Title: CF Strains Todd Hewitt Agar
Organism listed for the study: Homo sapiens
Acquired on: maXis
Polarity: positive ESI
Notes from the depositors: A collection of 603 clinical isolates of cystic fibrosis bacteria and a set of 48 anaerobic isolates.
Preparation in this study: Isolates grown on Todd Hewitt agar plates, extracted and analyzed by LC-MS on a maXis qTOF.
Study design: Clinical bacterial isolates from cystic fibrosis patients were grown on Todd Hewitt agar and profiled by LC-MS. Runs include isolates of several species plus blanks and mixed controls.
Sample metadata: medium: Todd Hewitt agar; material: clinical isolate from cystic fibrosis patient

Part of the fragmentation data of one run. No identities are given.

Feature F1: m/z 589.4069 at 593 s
Mz = np.array([66.997,179.137,197.112,199.131,200.134,217.124,245.117,286.142,291.203,301.144,357.267,378.224,413.267,414.276,417.284,434.299,462.280,587.551])
I = np.array([6.1,7.7,6.6,100.0,16.9,6.3,6.1,14.4,6.9,7.0,6.1,12.5,12.0,7.0,8.8,8.3,7.0,9.2])

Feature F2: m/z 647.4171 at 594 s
Mz = np.array([111.048,117.094,201.130,235.139,253.145,263.129,281.140,282.135,413.265,486.366,496.341,533.317,535.302,538.335,588.408,644.513,645.438,647.416])
I = np.array([14.8,12.3,13.1,12.5,13.3,27.1,19.1,13.6,36.1,13.3,14.0,18.3,17.2,16.8,20.5,12.7,33.1,100.0])

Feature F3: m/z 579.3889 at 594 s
Mz = np.array([141.087,210.119,272.145,274.120,282.273,294.131,294.172,405.226,413.266,414.265,465.247,466.247,467.258,517.352,518.347,521.309,577.377,579.385])
I = np.array([15.6,17.3,13.2,12.6,13.2,12.6,14.5,13.5,18.4,13.0,12.8,16.0,19.7,19.7,17.7,13.5,43.6,100.0])

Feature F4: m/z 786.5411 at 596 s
Mz = np.array([87.045,115.079,175.134,186.125,206.156,210.788,215.148,233.174,233.215,244.167,255.156,316.193,447.292,515.396,659.547,782.521,784.484,786.531])
I = np.array([17.7,18.8,28.5,17.9,20.2,18.5,38.7,24.8,17.1,51.6,32.5,17.1,18.2,17.7,17.7,17.9,27.1,100.0])

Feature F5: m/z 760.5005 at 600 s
Mz = np.array([108.099,133.106,184.077,186.125,195.005,255.149,281.103,283.119,293.172,320.150,323.195,360.065,442.285,700.481,719.462,757.485,758.482,760.495])
I = np.array([10.2,8.7,15.9,9.9,36.7,8.3,14.9,10.5,11.9,14.7,8.8,8.6,9.6,11.1,8.6,11.7,17.0,100.0])

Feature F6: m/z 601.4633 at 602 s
Mz = np.array([171.086,171.104,194.131,309.271,329.184,362.983,375.084,382.178,421.252,443.168,494.359,531.372,543.465,555.449,569.333,572.839,599.282,601.463])
I = np.array([6.1,7.5,6.2,5.7,6.2,6.7,6.1,5.8,12.6,6.2,5.9,6.1,8.4,5.8,7.1,6.8,6.2,100.0])

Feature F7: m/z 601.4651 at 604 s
Mz = np.array([136.118,166.091,194.993,206.889,246.139,258.140,265.243,285.266,333.170,421.255,434.307,436.316,497.315,594.895,598.910,599.398,599.485,601.465])
I = np.array([11.0,10.3,10.0,11.4,10.0,10.7,10.2,10.5,10.2,38.9,17.7,10.3,10.7,10.2,11.7,13.9,13.4,100.0])

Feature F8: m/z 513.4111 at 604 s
Mz = np.array([149.953,184.906,233.187,273.245,307.797,311.298,312.271,317.098,363.308,372.183,380.051,380.959,408.781,443.875,469.307,471.106,490.934,513.413])
I = np.array([3.1,2.9,3.0,3.6,2.7,3.4,3.6,3.4,2.7,2.9,2.9,3.6,3.1,2.9,3.2,3.0,2.7,100.0])

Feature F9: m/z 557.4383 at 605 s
Mz = np.array([89.059,179.100,213.094,283.138,285.179,304.940,335.103,354.799,364.089,374.418,427.679,448.261,457.323,457.366,495.341,515.322,555.367,557.438])
I = np.array([2.1,2.1,3.9,2.3,2.3,2.1,2.5,2.4,2.1,2.3,2.4,2.3,2.6,2.3,2.7,4.5,4.0,100.0])

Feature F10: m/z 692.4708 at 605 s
Mz = np.array([112.121,211.180,242.281,308.223,325.160,438.118,447.308,486.356,551.500,552.510,610.466,611.470,632.449,633.443,689.441,689.499,689.580,692.466])
I = np.array([16.2,18.0,21.8,16.4,22.0,17.2,17.5,30.8,49.9,27.3,29.7,16.4,58.6,22.5,20.2,22.5,16.7,100.0])

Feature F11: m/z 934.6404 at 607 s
Mz = np.array([415.175,471.239,472.236,527.300,528.303,581.234,583.365,637.299,638.304,675.346,676.343,693.364,694.367,731.419,732.420,749.424,750.427,934.634])
I = np.array([44.9,65.1,26.8,100.0,66.7,45.0,35.7,75.0,28.5,32.8,23.0,75.3,46.6,33.5,23.2,67.1,44.8,20.8])

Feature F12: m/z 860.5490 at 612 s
Mz = np.array([184.887,261.167,332.197,378.719,380.257,415.171,438.214,438.893,472.250,527.306,619.296,637.315,731.429,799.510,800.542,801.531,858.533,860.550])
I = np.array([6.9,6.0,6.4,5.7,5.8,10.3,5.7,6.5,10.5,11.5,10.9,7.1,9.1,5.9,6.6,6.3,12.5,100.0])

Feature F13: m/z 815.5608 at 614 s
Mz = np.array([86.094,117.096,157.109,175.130,177.122,186.125,216.144,233.178,261.180,273.187,291.211,349.094,408.379,577.521,796.425,805.586,813.677,815.562])
I = np.array([14.2,24.6,14.6,13.9,14.8,60.4,15.5,16.6,14.2,16.8,21.6,13.9,14.6,16.3,29.4,14.6,14.2,100.0])

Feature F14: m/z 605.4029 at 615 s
Mz = np.array([207.073,225.082,234.141,276.157,298.028,322.168,323.171,381.154,381.280,421.257,493.275,495.265,546.385,547.402,551.326,603.411,603.452,605.402])
I = np.array([14.0,12.5,12.3,17.3,12.3,27.2,23.1,18.3,20.2,17.1,15.9,26.9,14.7,16.6,17.6,26.7,23.1,100.0])

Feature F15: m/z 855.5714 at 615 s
Mz = np.array([239.102,249.268,288.195,293.171,360.176,415.226,415.265,416.224,421.247,422.244,433.242,516.334,610.469,670.883,688.475,691.439,713.483,855.570])
I = np.array([14.7,15.3,14.9,13.9,19.7,24.3,13.3,22.9,16.7,12.5,14.5,14.1,12.9,12.2,15.3,19.7,16.1,100.0])

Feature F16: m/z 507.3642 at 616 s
Mz = np.array([192.213,211.056,232.898,281.102,320.221,334.813,337.089,393.227,395.241,396.249,443.307,448.224,487.855,490.867,504.277,505.351,505.418,507.365])
I = np.array([6.8,6.8,7.3,7.2,9.2,6.7,6.9,15.9,22.4,7.4,7.4,6.8,9.8,7.7,15.7,19.5,10.7,100.0])

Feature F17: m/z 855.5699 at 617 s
Mz = np.array([88.045,105.072,117.087,219.170,397.212,415.219,416.218,420.315,422.256,433.236,455.807,589.630,631.555,691.450,692.434,851.548,852.533,855.569])
I = np.array([11.4,10.4,10.7,10.2,9.6,14.7,12.4,9.4,9.4,17.8,9.6,9.6,10.0,20.7,13.6,13.9,9.4,100.0])

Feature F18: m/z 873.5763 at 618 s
Mz = np.array([101.098,138.971,145.059,203.137,364.168,371.166,389.318,390.178,400.239,602.101,731.550,791.552,813.559,813.891,813.971,816.673,870.585,873.572])
I = np.array([8.0,9.4,8.0,9.4,7.8,9.3,8.5,9.4,8.2,8.2,11.4,13.9,18.0,8.5,7.3,8.5,13.6,100.0])

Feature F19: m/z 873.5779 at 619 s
Mz = np.array([87.045,153.098,217.121,269.142,284.823,390.191,411.231,479.305,505.331,621.415,705.886,750.524,791.575,813.557,813.672,814.566,870.576,873.580])
I = np.array([10.9,12.7,10.9,13.3,11.5,12.5,11.1,11.9,13.7,11.3,11.1,11.7,18.5,24.1,11.5,15.3,11.9,100.0])

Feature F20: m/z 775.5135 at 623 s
Mz = np.array([260.162,261.169,279.132,280.982,288.157,307.700,334.166,335.161,389.241,403.276,607.411,657.436,712.465,714.485,714.500,771.528,773.521,775.514])
I = np.array([52.5,25.9,22.0,22.0,42.0,21.0,21.6,21.3,25.9,21.6,34.4,25.3,25.6,24.9,24.6,23.9,89.9,100.0])

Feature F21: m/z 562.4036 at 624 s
Mz = np.array([123.116,184.885,281.292,282.280,283.288,299.298,307.106,310.313,327.337,363.172,364.175,419.236,449.287,515.323,559.383,559.515,560.382,560.524])
I = np.array([18.8,33.4,16.4,44.2,25.8,30.9,28.2,100.0,19.1,45.3,25.8,28.2,17.0,22.9,32.3,45.1,23.8,34.3])

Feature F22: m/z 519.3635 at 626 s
Mz = np.array([184.891,184.935,188.076,198.120,207.169,232.131,251.046,289.765,293.830,295.112,407.238,408.242,409.249,461.348,464.295,517.371,517.526,519.366])
I = np.array([10.1,6.6,6.2,6.6,6.5,6.7,9.0,6.7,6.9,8.1,32.5,16.2,7.4,7.8,6.8,9.2,7.5,100.0])

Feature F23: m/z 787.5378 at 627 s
Mz = np.array([87.045,137.105,200.126,225.142,227.133,322.283,323.158,393.147,614.365,705.535,726.492,727.519,728.520,729.538,785.510,785.759,786.014,787.539])
I = np.array([9.9,6.7,5.4,6.1,5.2,5.1,7.1,6.0,7.1,12.3,5.5,8.0,7.4,8.4,57.0,5.1,47.9,100.0])

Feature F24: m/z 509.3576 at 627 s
Mz = np.array([132.943,175.948,176.066,226.946,282.138,283.172,285.819,316.188,340.851,366.999,368.074,395.239,397.235,399.253,408.774,470.802,507.343,509.360])
I = np.array([13.7,10.9,26.0,14.6,14.4,14.4,14.6,12.3,11.8,12.8,11.2,15.7,18.7,11.8,15.7,12.8,23.9,100.0])

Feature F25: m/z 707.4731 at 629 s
Mz = np.array([203.082,263.169,267.128,336.140,345.184,360.986,475.232,512.353,533.313,534.347,550.413,596.356,645.435,646.465,647.464,648.478,705.457,707.473])
I = np.array([6.8,6.6,6.5,7.2,9.5,6.4,7.4,8.4,6.8,11.4,6.5,7.5,7.5,13.2,8.8,7.4,29.9,100.0])

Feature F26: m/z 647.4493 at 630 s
Mz = np.array([246.118,252.202,252.878,258.146,258.904,310.090,311.092,371.942,385.294,493.484,501.158,534.342,535.369,538.332,587.557,645.434,645.483,647.448])
I = np.array([8.4,9.4,7.1,7.2,6.6,6.9,7.0,7.2,7.2,7.8,8.3,11.6,8.0,6.9,10.1,11.8,6.8,100.0])

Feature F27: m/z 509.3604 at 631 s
Mz = np.array([135.004,137.136,165.168,200.869,204.057,245.226,269.700,276.954,319.154,371.152,397.233,398.246,415.799,423.217,443.343,470.355,495.224,509.359])
I = np.array([4.3,3.2,3.4,3.1,3.2,3.4,3.6,3.1,4.1,3.8,15.1,5.6,4.0,3.6,3.2,3.5,3.1,100.0])

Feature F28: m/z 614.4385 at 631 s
Mz = np.array([132.103,239.095,240.061,279.158,282.273,284.816,311.321,390.185,407.274,447.362,502.314,503.316,555.444,559.513,577.351,611.405,612.920,614.439])
I = np.array([10.8,10.9,10.0,10.0,16.8,10.0,11.1,10.6,10.1,11.6,32.2,13.9,10.1,13.1,10.1,11.4,9.8,100.0])

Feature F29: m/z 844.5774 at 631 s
Mz = np.array([117.091,186.127,191.126,201.125,206.138,215.144,233.181,244.169,273.187,302.225,302.719,360.249,389.293,505.858,577.512,719.518,842.545,844.576])
I = np.array([36.7,55.4,34.5,22.7,49.3,74.1,23.7,25.9,28.8,24.8,25.9,25.2,23.0,27.7,26.3,24.1,48.2,100.0])

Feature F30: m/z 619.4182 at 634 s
Mz = np.array([125.095,184.893,217.121,332.949,409.987,433.218,478.004,495.229,507.300,508.298,530.817,564.367,573.374,595.404,616.437,616.585,617.568,619.418])
I = np.array([7.5,8.6,8.9,8.4,8.0,8.4,8.8,8.0,28.7,22.1,8.7,8.9,12.1,7.6,8.8,12.0,8.3,100.0])

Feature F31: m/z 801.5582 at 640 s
Mz = np.array([86.997,105.034,117.094,158.963,172.143,217.136,233.914,361.201,391.277,425.170,469.327,689.452,690.420,719.563,741.529,742.536,744.510,801.561])
I = np.array([28.5,29.0,34.6,26.8,29.0,25.0,25.0,31.6,38.6,28.1,28.1,26.3,32.0,29.0,58.8,26.8,25.4,100.0])

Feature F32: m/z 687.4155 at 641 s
Mz = np.array([107.978,133.104,151.071,162.993,225.150,252.992,264.122,279.086,287.187,313.009,358.230,369.190,512.359,528.165,625.461,682.944,685.437,687.413])
I = np.array([6.4,6.8,6.2,7.2,5.6,5.5,6.1,5.9,6.5,5.5,5.5,7.0,7.6,6.1,5.5,6.1,7.5,100.0])

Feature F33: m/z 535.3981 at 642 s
Mz = np.array([123.118,137.062,162.050,172.049,193.122,199.031,231.004,238.116,281.288,281.312,282.280,283.283,291.808,299.306,423.272,533.382,533.422,535.394])
I = np.array([11.8,11.2,12.7,12.1,12.3,14.2,12.5,11.2,17.7,31.2,100.0,26.7,11.4,26.8,39.9,30.3,14.2,74.3])

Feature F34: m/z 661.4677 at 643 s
Mz = np.array([144.073,234.145,268.176,278.147,334.204,414.763,430.699,440.228,440.278,492.338,510.557,549.355,550.359,552.356,553.361,622.459,659.451,661.471])
I = np.array([23.8,22.5,24.1,29.2,25.4,30.8,23.5,66.7,24.4,24.1,27.0,26.7,31.1,100.0,28.6,28.6,52.1,47.0])

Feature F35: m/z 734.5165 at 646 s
Mz = np.array([157.118,208.887,215.165,226.950,243.095,354.129,363.172,429.296,465.245,492.335,516.434,562.378,623.401,663.575,674.506,679.436,730.510,734.518])
I = np.array([11.8,11.5,10.4,15.2,11.3,11.5,11.3,10.6,13.2,14.4,10.8,16.6,10.6,11.0,15.1,11.8,11.0,100.0])

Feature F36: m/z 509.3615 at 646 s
Mz = np.array([57.898,85.099,107.967,123.118,170.912,199.107,218.924,275.161,285.126,371.226,372.165,397.236,398.235,398.295,469.335,491.277,507.336,509.361])
I = np.array([6.1,6.5,7.5,6.2,5.7,6.5,5.6,6.4,5.8,6.2,6.3,23.2,14.3,7.2,15.6,6.2,6.3,100.0])

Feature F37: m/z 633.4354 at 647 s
Mz = np.array([133.083,158.964,162.050,253.112,303.832,309.199,343.773,347.193,392.169,409.187,474.285,521.031,521.314,522.315,614.386,628.953,631.404,633.433])
I = np.array([6.5,7.7,6.7,8.5,6.5,8.5,6.9,7.4,6.9,25.4,7.1,6.4,30.4,13.3,8.4,7.6,14.2,100.0])

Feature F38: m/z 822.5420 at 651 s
Mz = np.array([124.123,283.119,284.126,305.100,323.115,349.119,379.188,423.754,635.478,761.514,762.492,762.502,762.527,818.580,819.536,820.560,820.651,822.542])
I = np.array([17.1,45.1,15.4,16.6,19.8,15.9,16.6,14.5,14.7,14.9,28.7,16.6,25.3,29.9,50.1,68.9,14.7,100.0])

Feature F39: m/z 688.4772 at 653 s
Mz = np.array([98.882,158.965,176.067,226.955,281.002,283.155,296.187,313.277,473.448,536.572,553.389,576.353,577.352,633.431,670.564,686.452,686.790,688.476])
I = np.array([11.5,15.3,14.1,8.3,8.3,9.2,16.9,11.8,9.0,8.4,12.9,17.7,9.0,15.3,8.7,21.2,9.2,100.0])

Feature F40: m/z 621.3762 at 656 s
Mz = np.array([141.091,158.970,181.952,264.204,312.168,313.178,352.279,381.152,386.226,453.009,507.325,508.330,546.521,553.388,554.387,555.383,619.363,619.452])
I = np.array([9.8,11.6,9.1,8.6,8.8,100.0,10.0,8.8,8.5,9.2,16.8,13.4,10.7,75.5,10.4,11.6,34.0,15.6])

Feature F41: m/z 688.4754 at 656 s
Mz = np.array([77.036,155.118,175.031,188.028,263.197,313.180,314.187,342.725,389.824,553.107,553.390,554.392,576.353,577.353,668.827,685.443,686.447,688.471])
I = np.array([9.4,8.4,8.9,8.3,8.2,50.3,16.1,8.4,8.7,8.7,40.3,25.9,13.7,12.7,8.4,13.4,13.0,100.0])

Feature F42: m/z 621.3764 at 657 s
Mz = np.array([80.951,313.182,314.185,315.184,349.769,360.276,363.391,389.194,410.772,492.327,553.390,554.391,555.397,573.358,573.414,618.411,619.374,619.447])
I = np.array([11.3,100.0,22.1,16.0,11.3,15.8,11.3,11.0,10.8,12.3,61.9,38.5,18.8,36.3,10.8,12.1,45.9,11.3])

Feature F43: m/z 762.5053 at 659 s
Mz = np.array([109.104,165.051,195.000,200.122,256.087,258.172,327.222,356.217,480.245,506.269,580.913,619.431,646.259,691.449,758.506,759.531,760.538,762.507])
I = np.array([16.8,14.3,15.9,17.8,15.2,21.3,14.7,17.1,21.7,15.9,14.7,15.2,15.0,28.3,17.8,14.5,28.3,100.0])

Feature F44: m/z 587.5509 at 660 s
Mz = np.array([147.827,176.071,184.885,184.918,186.902,216.926,226.958,282.821,337.962,382.821,389.258,389.917,394.926,455.970,460.330,477.263,491.152,587.551])
I = np.array([7.1,8.2,7.7,6.6,6.5,8.1,7.9,6.8,7.0,7.5,9.1,7.1,7.2,6.5,7.5,7.0,8.6,100.0])

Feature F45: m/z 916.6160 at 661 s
Mz = np.array([200.954,207.159,226.964,323.951,332.194,337.160,389.434,397.803,423.224,747.448,762.507,856.577,857.584,912.633,913.636,914.593,914.651,916.611])
I = np.array([10.7,13.7,12.5,10.4,12.3,11.3,13.1,14.3,11.1,12.3,12.7,18.0,12.7,11.7,10.7,32.4,11.1,100.0])

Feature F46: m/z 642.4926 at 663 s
Mz = np.array([85.987,112.853,149.062,165.055,176.066,193.049,202.077,211.063,220.078,229.072,274.153,296.194,323.183,535.323,535.353,587.440,640.405,640.909])
I = np.array([15.6,19.0,27.5,30.3,15.9,55.7,18.2,74.2,15.9,100.0,17.5,24.2,17.5,21.6,16.3,16.8,43.4,22.3])

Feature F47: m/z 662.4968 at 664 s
Mz = np.array([211.146,277.179,277.222,313.833,337.166,357.801,374.276,420.317,421.310,466.321,478.325,507.126,550.370,551.381,569.082,602.440,660.430,662.498])
I = np.array([3.8,4.8,3.5,3.5,4.6,3.5,3.7,4.6,4.9,5.5,3.9,3.5,15.0,7.2,3.6,4.5,5.7,100.0])

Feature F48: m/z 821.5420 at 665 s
Mz = np.array([108.083,115.077,193.158,200.123,203.133,257.164,283.114,287.190,300.807,350.158,352.170,353.184,362.941,389.208,436.934,462.290,819.537,821.543])
I = np.array([11.9,11.5,11.7,14.3,11.7,24.5,20.1,14.5,13.9,13.5,15.9,11.9,18.7,12.3,11.5,16.9,47.3,100.0])

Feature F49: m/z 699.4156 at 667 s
Mz = np.array([87.043,157.104,158.965,192.024,226.953,237.123,258.156,402.734,463.976,471.279,477.258,522.342,535.031,548.305,640.425,641.477,646.353,699.415])
I = np.array([3.5,5.9,3.7,3.4,5.6,4.0,4.8,3.9,3.3,3.4,3.3,6.0,4.0,5.6,3.3,3.5,3.4,100.0])

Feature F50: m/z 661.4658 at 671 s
Mz = np.array([153.086,213.076,249.184,297.206,306.243,355.212,399.871,438.258,477.323,478.327,489.309,510.566,531.413,549.346,601.438,658.494,659.512,661.465])
I = np.array([11.2,11.8,16.7,13.6,17.6,10.7,11.7,12.0,34.5,17.8,19.9,15.1,12.3,21.7,14.9,13.1,26.7,100.0])

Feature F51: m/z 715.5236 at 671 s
Mz = np.array([213.077,239.242,313.277,455.202,456.197,497.281,577.518,578.531,606.305,647.445,648.463,649.465,650.469,660.356,660.400,661.369,662.367,715.526])
I = np.array([19.4,25.9,26.3,21.7,24.1,44.7,100.0,18.3,19.9,23.0,28.6,44.4,27.2,32.8,21.4,22.8,17.6,73.2])

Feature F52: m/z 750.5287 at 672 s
Mz = np.array([182.047,210.076,251.088,252.094,257.129,311.169,518.334,536.398,577.377,635.375,636.404,666.532,667.534,688.514,689.511,746.547,747.504,748.526])
I = np.array([5.5,6.0,18.5,5.8,6.5,6.1,8.5,6.9,7.1,11.8,6.3,8.9,8.5,15.2,21.4,7.3,53.0,100.0])

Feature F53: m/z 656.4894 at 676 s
Mz = np.array([90.980,133.085,158.965,162.053,190.117,199.056,208.954,226.958,236.016,239.022,288.232,301.141,432.247,477.318,544.353,545.370,654.424,656.485])
I = np.array([11.8,12.2,21.7,11.6,17.5,10.8,11.1,15.6,10.8,11.8,13.9,11.8,16.1,28.6,18.2,13.2,11.5,100.0])

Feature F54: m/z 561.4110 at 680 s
Mz = np.array([104.991,132.984,133.993,158.964,224.937,310.314,338.158,357.148,425.966,449.284,486.802,505.336,515.317,515.382,559.382,559.461,559.515,561.409])
I = np.array([12.2,13.4,11.8,29.6,13.9,13.5,12.0,13.7,11.8,71.8,11.6,13.2,17.9,12.2,58.6,11.6,100.0,67.9])

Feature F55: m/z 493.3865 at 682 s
Mz = np.array([162.048,223.132,269.133,381.260,382.262,493.385])
I = np.array([5.7,7.7,35.7,85.2,25.0,100.0])

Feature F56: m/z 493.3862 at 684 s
Mz = np.array([223.130,269.134,270.137,357.152,381.260,382.262,383.270,493.385])
I = np.array([3.9,22.6,5.9,3.8,89.6,22.3,3.6,100.0])

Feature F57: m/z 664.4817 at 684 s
Mz = np.array([179.065,226.947,229.138,510.560,660.513,661.464,661.569,662.469,664.481])
I = np.array([4.2,4.8,4.3,6.7,4.3,100.0,4.9,41.4,21.7])

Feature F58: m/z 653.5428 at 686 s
Mz = np.array([190.122,192.138,207.065,216.925,220.099,225.078,226.951,236.124,262.105,264.121,265.126,280.088,280.116,282.132,320.112,432.236,544.362,546.379])
I = np.array([12.0,25.3,10.9,18.1,11.1,14.3,16.7,19.5,11.4,100.0,17.9,11.7,15.7,12.6,19.5,16.7,69.5,22.8])

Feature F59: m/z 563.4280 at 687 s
Mz = np.array([90.980,171.057,190.970,198.910,226.949,282.280,299.304,309.107,310.311,311.314,339.254,399.195,451.308,458.298,560.528,561.327,561.385,563.427])
I = np.array([10.6,11.7,21.7,10.4,17.6,27.5,14.3,11.1,32.0,11.1,11.1,11.7,19.7,11.3,20.9,65.6,22.8,100.0])

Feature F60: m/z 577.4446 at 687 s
Mz = np.array([90.983,123.126,127.077,153.056,161.131,189.161,235.171,251.164,253.180,305.177,364.841,371.175,406.304,463.309,517.419,575.424,575.506,577.443])
I = np.array([14.3,16.0,28.1,14.0,26.6,30.9,24.6,15.6,28.3,14.3,17.7,18.8,27.9,16.0,26.6,40.6,22.7,100.0])

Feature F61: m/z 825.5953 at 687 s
Mz = np.array([158.965,226.948,269.221,345.219,350.997,361.208,388.243,420.923,434.324,478.322,509.249,521.075,554.358,658.504,822.560,822.617,823.546,825.594])
I = np.array([13.6,25.5,15.2,32.5,16.1,14.6,13.9,15.0,13.4,15.9,13.9,14.1,13.2,27.1,13.2,16.4,33.4,100.0])

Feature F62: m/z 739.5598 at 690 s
Mz = np.array([164.010,226.950,301.902,308.146,331.043,363.182,468.856,490.968,550.417,575.437,576.425,599.498,607.393,697.486,724.425,736.435,737.477,739.559])
I = np.array([9.7,9.3,7.0,9.4,7.8,6.9,6.9,7.2,7.7,11.4,12.5,9.1,11.9,7.1,7.3,7.4,15.0,100.0])

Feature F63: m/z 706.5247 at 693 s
Mz = np.array([190.086,226.948,263.237,294.277,302.827,434.813,438.247,438.291,450.344,467.321,519.388,548.401,550.405,575.763,594.406,684.450,704.495,706.528])
I = np.array([12.0,16.6,11.3,11.3,12.4,11.6,11.3,13.9,11.5,11.5,12.6,15.3,14.8,12.2,12.2,11.8,12.2,100.0])

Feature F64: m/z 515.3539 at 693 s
Mz = np.array([90.987,174.010,176.068,177.073,184.893,215.784,226.949,232.987,242.857,355.233,373.184,382.800,411.266,469.308,471.313,477.101,513.414,515.354])
I = np.array([11.9,10.6,22.3,11.3,17.8,10.2,10.8,13.2,13.4,11.0,11.9,10.8,12.3,23.8,18.0,12.3,20.8,100.0])

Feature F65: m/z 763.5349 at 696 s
Mz = np.array([107.965,157.117,164.008,176.070,218.921,226.949,227.957,236.166,243.220,264.122,295.078,459.253,481.250,506.339,560.302,702.582,761.522,761.655])
I = np.array([19.1,18.1,20.9,31.5,34.1,34.4,34.1,19.7,19.1,18.8,22.8,20.9,34.4,20.0,18.4,19.1,100.0,20.6])

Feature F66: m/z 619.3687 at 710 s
Mz = np.array([123.118,159.141,176.033,181.953,241.110,313.186,313.235,357.193,438.273,447.301,451.240,474.303,504.310,553.278,573.383,617.400,617.452,619.370])
I = np.array([10.8,13.7,14.4,12.1,13.5,16.1,14.1,14.8,11.2,10.1,14.8,16.8,11.4,13.5,19.5,13.9,11.7,100.0])

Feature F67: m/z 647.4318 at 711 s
Mz = np.array([113.134,140.146,158.963,175.145,177.085,178.092,242.288,251.168,535.335,586.456,601.401,601.674,608.421,609.424,610.424,625.412,645.315,647.428])
I = np.array([6.5,7.5,7.9,5.8,6.7,7.7,10.7,8.7,7.4,7.0,6.7,5.9,100.0,28.5,14.6,6.5,6.1,14.2])

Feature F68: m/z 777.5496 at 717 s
Mz = np.array([96.923,130.159,176.073,226.952,267.086,285.094,341.176,391.255,392.295,402.850,506.983,517.886,521.396,609.531,663.406,716.517,775.534,777.552])
I = np.array([11.6,17.9,12.2,11.8,14.4,18.3,13.4,15.2,11.8,12.0,13.4,12.6,15.6,13.6,16.6,22.3,100.0,63.9])

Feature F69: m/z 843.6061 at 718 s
Mz = np.array([176.075,177.121,203.129,226.957,258.156,287.180,312.043,337.313,365.210,411.196,430.913,570.919,684.431,690.979,731.498,783.573,841.571,843.605])
I = np.array([10.5,14.8,14.6,17.4,10.5,14.1,22.5,10.7,12.4,11.6,12.2,10.7,11.3,12.8,13.5,10.4,12.0,100.0])

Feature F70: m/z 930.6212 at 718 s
Mz = np.array([87.048,88.049,117.090,118.097,145.084,157.122,200.120,242.284,244.172,255.147,258.166,291.214,489.892,762.504,855.078,928.628,929.114,930.631])
I = np.array([16.2,20.5,17.9,17.1,18.8,16.0,18.8,17.4,16.5,21.9,44.4,21.1,16.5,19.7,16.8,17.9,19.7,100.0])

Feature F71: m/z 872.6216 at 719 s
Mz = np.array([122.933,149.079,161.025,226.956,235.162,288.091,334.158,430.912,447.910,447.998,538.347,576.070,705.424,726.390,747.447,868.986,870.606,872.624])
I = np.array([10.3,13.2,13.7,14.4,10.7,11.6,10.5,15.3,10.3,10.3,13.9,10.0,10.7,10.3,11.4,10.2,25.1,100.0])

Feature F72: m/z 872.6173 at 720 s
Mz = np.array([117.097,158.965,330.653,339.049,371.244,379.203,402.905,404.907,473.967,477.318,591.917,646.435,661.487,785.489,827.024,870.605,870.695,872.620])
I = np.array([14.3,11.8,16.1,14.3,13.1,14.0,12.4,12.0,14.3,13.6,12.0,12.7,11.8,13.8,11.8,39.1,12.2,100.0])

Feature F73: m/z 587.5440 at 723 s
Mz = np.array([152.075,193.148,199.132,216.921,219.177,226.950,251.140,259.920,278.927,303.836,502.909,565.384,582.817,584.877,585.363,585.443,585.520,587.543])
I = np.array([11.8,15.1,12.2,14.7,11.4,23.0,11.2,11.4,13.7,15.1,11.8,11.2,13.0,12.0,15.9,15.7,22.4,100.0])

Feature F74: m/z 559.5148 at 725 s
Mz = np.array([90.978,107.963,158.959,175.036,188.024,204.033,216.924,218.932,226.951,290.080,415.230,455.364,457.270,477.824,517.327,539.363,557.482,559.516])
I = np.array([19.3,12.7,11.4,11.4,12.7,12.2,23.0,11.4,20.4,12.9,14.0,13.5,11.6,13.3,15.9,14.4,23.6,100.0])
